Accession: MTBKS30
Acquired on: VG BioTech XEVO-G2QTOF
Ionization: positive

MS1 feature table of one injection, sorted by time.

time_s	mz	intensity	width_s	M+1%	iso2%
379	224.165	1.7e2	2	-	-
379	170.153	1.5e2	2	-	-
379	405.283	1.4e2	3	-	-
379	154.994	1.3e2	2	-	-
379	186.960	1.2e2	2	-	-
379	459.311	1.1e2	3	-	-
379	295.223	2.1e2	6	-	-
379	689.355	1.9e2	2	-	-
379	253.184	1.7e2	2	-	-
379	526.207	1.6e2	2	-	-
380	111.983	1.3e2	2	-	-
380	149.932	1.2e2	4	-	-
380	169.975	2.1e2	5	-	-
380	121.100	3.2e2	4	-	-
381	572.249	3.5e2	4	43	-
381	143.039	2.4e2	4	-	-
381	139.987	2.4e2	1	-	-
381	209.156	1.3e2	2	-	-
382	186.955	2.1e2	2	-	-
382	113.016	1.4e2	6	-	-
382	121.103	2.1e2	2	-	-
382	509.202	2.3e2	2	-	-
382	169.118	1.7e2	5	-	-
382	141.982	1.2e2	3	-	-
382	163.040	2.8e2	2	-	-
382	169.124	1.8e2	2	-	-
382	90.504	1.6e2	1	-	-
382	171.991	1.4e2	2	-	-
382	253.181	1.4e2	1	-	-
382	133.100	1.2e2	4	-	-
383	153.122	1.8e2	1	-	-
383	102.012	1.7e2	5	-	-
383	566.157	1.6e2	2	-	-
383	151.111	1.5e2	1	-	-
383	511.192	1.4e2	2	-	-
383	449.108	1.3e2	3	-	-
383	188.957	1.2e2	2	-	-
383	184.984	3.2e2	4	-	-
383	169.979	2.5e2	1	-	-
383	185.149	1.4e2	4	-	-
383	197.151	1.3e2	6	-	-
383	209.152	1.2e2	3	-	-
383	139.111	1.3e2	5	-	-
383	225.145	1.2e2	4	-	-
383	544.280	2.2e2	2	-	-
383	186.958	2.0e2	3	-	-
383	154.990	1.3e2	2	-	-
384	544.289	3.1e2	3	45	-
384	537.187	2.2e2	3	-	-
384	499.231	1.5e2	3	-	-
384	130.964	2.7e2	1	-	-
384	565.157	1.9e2	2	-	-
384	147.930	1.2e2	3	-	-
384	188.964	1.2e2	2	-	-
384	499.227	1.6e2	3	-	-
384	223.169	1.3e2	6	-	-
386	516.244	1.7e2	3	-	-
386	295.226	1.6e2	3	-	-
387	515.225	3.6e2	3	-	-
387	591.203	2.0e2	4	-	-
387	153.122	1.8e2	3	-	-
387	293.211	1.8e2	4	-	-
387	503.203	1.7e2	3	-	-
387	532.259	1.4e2	4	-	-
387	594.245	1.4e2	3	-	-
387	142.120	1.2e2	11	-	-
387	171.134	1.2e2	6	-	-
388	554.259	3.7e2	3	-	-
388	153.131	2.6e2	2	-	-
388	691.358	2.1e2	2	-	-
388	609.159	1.5e2	2	-	-
388	90.508	1.4e2	3	-	-
388	591.226	1.3e2	4	-	-
389	530.207	2.1e2	3	-	-
389	536.249	2.1e2	4	-	-
389	529.174	2.7e2	3	-	-
389	154.990	1.7e2	3	-	-
389	186.958	1.7e2	2	-	-
389	517.224	2.3e2	3	-	-
389	426.301	1.9e2	2	-	-
390	444.320	1.8e2	2	-	-
390	190.955	1.4e2	4	-	-
390	565.202	2.4e2	2	-	-
390	224.165	2.3e2	3	-	-
390	147.931	1.9e2	2	-	-
390	141.959	1.4e2	2	-	-
390	618.310	3.1e2	3	-	-
390	566.207	1.7e2	3	-	-
390	425.302	1.6e2	2	-	-
391	541.207	2.1e2	1	-	-
391	171.147	2.0e2	3	-	-
391	148.061	1.6e2	3	-	-
391	128.945	1.2e2	2	-	-
391	565.222	4.0e2	1	-	-
391	128.951	2.9e2	2	-	-
391	554.240	1.8e2	1	-	-
391	109.101	1.2e2	4	-	-
391	223.169	1.6e2	10	-	-
391	199.173	1.2e2	2	-	-
391	535.232	3.8e2	1	-	-
391	153.128	2.7e2	5	-	-
391	186.953	1.8e2	2	-	-
392	143.037	1.8e2	7	-	-
392	102.013	1.6e2	3	-	-
392	199.030	1.3e2	1	-	-
392	185.152	1.2e2	2	-	-
393	111.522	2.1e2	3	-	-
393	529.186	2.7e2	1	-	-
393	171.992	2.1e2	1	-	-
393	112.519	1.4e2	2	-	-
394	139.987	2.7e2	1	-	-
394	143.040	2.0e2	2	-	-
394	141.983	1.3e2	8	-	-
394	110.020	3.9e2	7	-	-
394	153.125	2.4e2	4	-	-
394	566.220	2.2e2	3	35	-
394	149.932	1.8e2	2	-	-
394	130.049	1.7e2	5	-	-
394	169.980	2.9e2	3	-	-
394	293.214	2.0e2	3	-	-
394	295.216	1.2e2	3	-	-
394	169.976	2.7e2	4	-	-
395	90.506	2.6e2	5	-	-
395	275.201	1.3e2	4	-	-
396	130.965	2.9e2	4	-	-
396	449.110	1.8e2	7	-	-
396	185.156	1.4e2	7	-	-
396	167.144	1.2e2	8	-	-
397	186.979	1.6e2	5	-	-
397	147.930	1.6e2	17	-	-
397	355.097	1.5e2	4	-	-
397	568.207	1.6e2	4	-	-
397	530.237	1.2e2	4	-	-
398	556.254	3.9e2	4	-	-
398	475.177	2.5e2	3	-	-
398	544.205	2.0e2	4	-	-
398	1037.389	1.2e2	3	-	-
399	565.145	3.8e2	4	-	-
399	431.191	1.9e2	4	-	-
399	1059.328	1.2e2	3	-	-
399	295.229	1.8e2	7	-	-
399	188.957	1.4e2	8	-	-
400	143.042	2.5e2	4	-	-
400	469.247	1.5e2	3	-	-
400	495.202	1.3e2	2	-	-
401	112.521	1.3e2	5	-	-
401	149.132	1.3e2	5	-	-
401	223.987	1.2e2	6	-	-
401	295.224	1.7e2	2	-	-
402	192.137	1.4e2	4	-	-
402	186.959	1.6e2	2	-	-
402	199.167	1.5e2	1	-	-
403	153.130	2.4e2	4	-	-
403	184.986	2.8e2	12	-	-
403	178.993	1.2e2	4	-	-
403	494.205	1.2e2	3	-	-
403	171.143	1.3e2	8	-	-
403	142.120	1.3e2	2	-	-
403	163.038	3.7e2	5	-	-
403	169.974	2.2e2	7	-	-
403	148.060	1.7e2	7	-	-
403	495.193	1.6e2	4	-	-
403	186.956	1.5e2	7	-	-
405	113.017	2.2e2	3	-	-
405	102.031	1.4e2	4	-	-
405	130.967	2.5e2	4	-	-
405	547.213	2.0e2	1	-	-
405	504.206	1.7e2	4	-	-
405	579.193	1.6e2	2	-	-
405	504.232	1.3e2	1	-	-
405	163.040	2.7e2	4	-	-
405	182.962	1.2e2	1	-	-
406	579.179	2.5e2	4	-	-
406	91.503	1.8e2	5	-	-
406	586.284	1.8e2	1	-	-
406	185.154	1.7e2	3	-	-
406	547.201	3.5e2	4	33	-
406	183.139	1.5e2	4	-	-
406	128.106	1.2e2	3	-	-
407	606.245	2.8e2	2	-	-
407	544.283	1.4e2	3	-	-
407	190.954	1.3e2	5	-	-
407	547.176	1.2e2	3	-	-
407	186.981	1.4e2	3	-	-
407	167.141	1.2e2	5	-	-
407	504.214	2.4e2	1	-	-
407	510.168	1.3e2	2	-	-
407	195.993	1.2e2	2	-	-
407	527.207	2.7e2	3	-	-
407	130.049	2.4e2	3	-	-
407	141.981	1.6e2	2	-	-
407	89.506	1.2e2	2	-	-
407	509.190	3.7e2	2	32	-
407	537.190	2.0e2	2	-	-
407	171.138	1.7e2	3	-	-
407	154.992	1.2e2	4	-	-
408	90.503	2.0e2	2	-	-
408	112.517	1.5e2	4	-	-
408	293.203	1.2e2	5	-	-
408	481.223	2.7e2	2	-	-
